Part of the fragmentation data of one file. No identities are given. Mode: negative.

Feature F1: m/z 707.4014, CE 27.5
strong (>30%): 485.3269
medium (5-30%): 59.0125 486.3304 455.3161
weak (<5%): 61.9870

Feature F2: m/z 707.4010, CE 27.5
strong (>30%): 485.3271 467.3161
medium (5-30%): 486.3305 59.0125 61.9869 75.0074 78.9578 468.3193

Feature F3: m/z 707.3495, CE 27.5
strong (>30%): 291.1966 59.0125
medium (5-30%): 89.0232 71.0125 101.0232 397.1352 61.9871 415.1457 485.3278 111.0805 113.0233 119.0339 292.2001 195.1385 125.0234 235.0818 85.0283 179.0552 87.0075
weak (<5%): 73.0282 161.0448

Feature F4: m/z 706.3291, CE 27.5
strong (>30%): 61.9870
weak (<5%): 485.3273

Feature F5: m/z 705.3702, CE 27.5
strong (>30%): 209.1178
medium (5-30%): 227.1287 210.1211 61.9871 253.0928 59.0125

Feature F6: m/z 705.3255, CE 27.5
strong (>30%): 223.1335 209.1176 61.9870 705.3276
medium (5-30%): 459.2230 227.1276 78.9578 71.0124 483.3094 59.0124 197.1177 224.1365 89.0233 152.9949 651.3353 235.0805 211.1335 253.0926
weak (<5%): 460.2253 195.1373 163.1114 80.9637 101.0233 210.1202 192.9433

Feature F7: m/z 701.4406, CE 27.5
strong (>30%): 255.2328 78.9578 152.9949 701.4398 391.2261
medium (5-30%): 409.2349 445.2002 295.2264 96.9686 256.2361 59.0125 309.2068 217.0026 197.1173
weak (<5%): 255.2598

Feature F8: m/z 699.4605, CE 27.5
strong (>30%): 293.2124 255.2330 78.9578 699.4601 510.5045
medium (5-30%): 366.8676 421.9587 408.6511 140.1137

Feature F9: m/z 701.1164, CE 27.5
strong (>30%): 701.1155
medium (5-30%): 538.0568 325.0350 351.0312 350.0233 393.0431 392.0340 365.0465 324.0269 539.0629 364.0396
weak (<5%): 322.0287 422.0449 125.0231 112.9868 278.0215 307.0248 59.0124 326.0371 478.0348 423.0539 145.0135 450.0383 479.0439 71.0125 72.9916 96.9586 169.0132 452.0526 75.0074 87.0074 93.0334 321.0197 406.0487 135.0282 279.0282

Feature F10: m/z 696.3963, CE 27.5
strong (>30%): 61.9870

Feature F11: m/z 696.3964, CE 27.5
strong (>30%): 61.9870
medium (5-30%): 96.9589

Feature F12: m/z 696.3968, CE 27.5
strong (>30%): 61.9870

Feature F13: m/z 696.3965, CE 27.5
strong (>30%): 61.9870

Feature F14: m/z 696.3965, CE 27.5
strong (>30%): 61.9870

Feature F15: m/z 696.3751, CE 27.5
strong (>30%): 61.9870
medium (5-30%): 633.3790 161.0235
weak (<5%): 634.3826

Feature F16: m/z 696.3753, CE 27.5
strong (>30%): 61.9870
medium (5-30%): 633.3793 161.0235 634.3823

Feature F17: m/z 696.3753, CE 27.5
strong (>30%): 61.9870
medium (5-30%): 633.3791 161.0235 634.3826
weak (<5%): 171.1020

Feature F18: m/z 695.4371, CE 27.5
strong (>30%): 473.3638
medium (5-30%): 149.0598 59.0125 474.3670 61.9870 193.0498 175.0391
weak (<5%): 300.0269

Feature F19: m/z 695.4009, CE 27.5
strong (>30%): 473.3269
medium (5-30%): 474.3305 59.0125 175.0392 337.0927 160.0157
weak (<5%): 151.0392 136.0155

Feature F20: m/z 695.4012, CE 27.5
strong (>30%): 175.0392 487.3429
medium (5-30%): 61.9870 176.0426 488.3466 174.0314 59.0125 267.1602 193.0501 373.2586
weak (<5%): 177.0440

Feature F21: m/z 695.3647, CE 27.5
strong (>30%): 175.0392
medium (5-30%): 174.0315 176.0427 373.2596
weak (<5%): 61.9870 131.0492

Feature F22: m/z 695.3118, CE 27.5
strong (>30%): 59.0125 695.3097
medium (5-30%): 78.9578
weak (<5%): 70.0700

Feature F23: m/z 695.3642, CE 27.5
strong (>30%): 175.0392
medium (5-30%): 174.0314 176.0426 267.1600 61.9870
weak (<5%): 131.0492

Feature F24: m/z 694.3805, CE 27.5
strong (>30%): 61.9870

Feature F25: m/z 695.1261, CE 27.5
strong (>30%): 175.0392
medium (5-30%): 174.0313 431.0977 607.1458 176.0426 131.0491

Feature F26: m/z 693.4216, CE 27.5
strong (>30%): 59.0125 471.3486
medium (5-30%): 61.9870 161.0447 633.4010 71.0126 101.0232 113.0233 85.0283 472.3529 73.0282
weak (<5%): 89.0232

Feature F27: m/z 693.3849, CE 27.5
strong (>30%): 175.0392
medium (5-30%): 485.3271 174.0314 471.3098 371.2430 61.9870 59.0125
weak (<5%): 176.0425 373.2589

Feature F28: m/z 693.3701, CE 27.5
strong (>30%): 295.2275
medium (5-30%): 415.1453 59.0125 397.1347 195.1383 277.2170 71.0125 89.0231 296.2311 101.0232 61.9870
weak (<5%): 113.0232

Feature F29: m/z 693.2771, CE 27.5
strong (>30%): 152.0707 168.0657 122.0600 135.0290 643.2412 355.1303 492.1783
medium (5-30%): 504.1764 94.0286 136.0758 295.1083 190.0500 524.2028 278.1062 661.2487 536.2034 138.0551 675.2773 633.2530 75.0073 283.1078 601.2303 460.1866 448.1842 59.0124 277.0972 120.0806 279.1121 291.1130 125.0234 134.0599 132.0440 599.2501 615.2443 443.1817 617.2635

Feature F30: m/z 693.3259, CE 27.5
strong (>30%): 295.2276 471.3488 59.0125
medium (5-30%): 211.1335 397.1349 61.9870 415.1458 71.0125 195.1382 277.2171 209.1177 89.0230 101.0231 296.2311 693.3323 472.3524 113.0234
weak (<5%): 175.0393

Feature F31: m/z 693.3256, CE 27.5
strong (>30%): 471.3478 295.2276 59.0125
medium (5-30%): 211.1334 61.9870 415.1456 472.3520 397.1344 71.0125 209.1179 89.0231 195.1384 277.2175
weak (<5%): 101.0231

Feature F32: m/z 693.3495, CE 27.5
strong (>30%): 175.0391
medium (5-30%): 174.0314
weak (<5%): 176.0426 373.2592 471.3059

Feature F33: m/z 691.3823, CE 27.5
strong (>30%): 209.1176 455.1685 691.3821 152.9949 78.9577
medium (5-30%): 253.2169 227.1284 83.0489 456.1724 363.1214 171.0054 210.1218 163.1120 437.1583
weak (<5%): 227.0323 165.1275

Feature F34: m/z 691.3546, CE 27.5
strong (>30%): 293.2121 469.3331 59.0125
medium (5-30%): 415.1453 397.1348 71.0125 89.0231 101.0232 61.9870 294.2155 470.3370 78.9577 195.1386 175.0390 223.1332 113.0234 209.1172 275.2012
weak (<5%): 125.0234 72.9917 119.0340 152.9949

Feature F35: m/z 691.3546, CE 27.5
strong (>30%): 293.2120
medium (5-30%): 415.1454 397.1347 59.0125 71.0125 89.0231 469.3320 101.0232 294.2153 195.1383
weak (<5%): 223.1334 113.0233

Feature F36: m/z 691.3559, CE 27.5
strong (>30%): 659.3280 169.1225 209.1176 175.0392
medium (5-30%): 660.3313 151.1118 61.9870 213.1125 71.0125 59.0125 691.3536 174.0314 227.1285 83.0490
weak (<5%): 97.0646 210.1210 163.1120 101.0231 449.2030 253.0923

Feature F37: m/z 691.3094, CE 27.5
strong (>30%): 209.1177 78.9577 469.3326 61.9870 59.0125
medium (5-30%): 152.9946 227.1288 673.3351 210.1212 175.0390 71.0124 470.3339 420.9839 171.1013 293.2114 96.9684 379.1150 211.1337 85.0281 445.2042 89.0231
weak (<5%): 392.9876 101.0234 253.0926 469.2704 113.0232 447.2156 674.3344

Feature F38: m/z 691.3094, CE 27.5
strong (>30%): 209.1177 78.9577 469.3326 61.9870 59.0125
medium (5-30%): 152.9946 227.1288 673.3351 210.1212 175.0390 71.0124 470.3339 420.9839 171.1013 293.2114 96.9684 379.1150 211.1337 85.0281 445.2042 89.0231
weak (<5%): 392.9876 101.0234 253.0926 469.2704 113.0232 447.2156 674.3344

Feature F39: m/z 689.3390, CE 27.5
strong (>30%): 88.9867
medium (5-30%): 89.0231 60.9917 209.1176 61.9870 59.0124 175.0391
weak (<5%): 71.0125

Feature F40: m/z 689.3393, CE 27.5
strong (>30%): 209.1176 71.0125 171.1017 225.1126
medium (5-30%): 689.3354 201.1125 291.1964 207.1018 227.1283 59.0125 61.9870 101.0231 163.1119 253.0923 175.0388 89.0231 83.0490 210.1210 397.1341 197.1172 165.1277 73.0282 461.2039
weak (<5%): 235.0824 113.0233 85.0281 99.0075 109.0649 243.1238 181.1227 415.1460

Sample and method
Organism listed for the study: Carya illinoinensis
Instrument: Q Exactive
Title: Reference metabolome of Carya illinoinensis, several tissues, redundant spectra removed
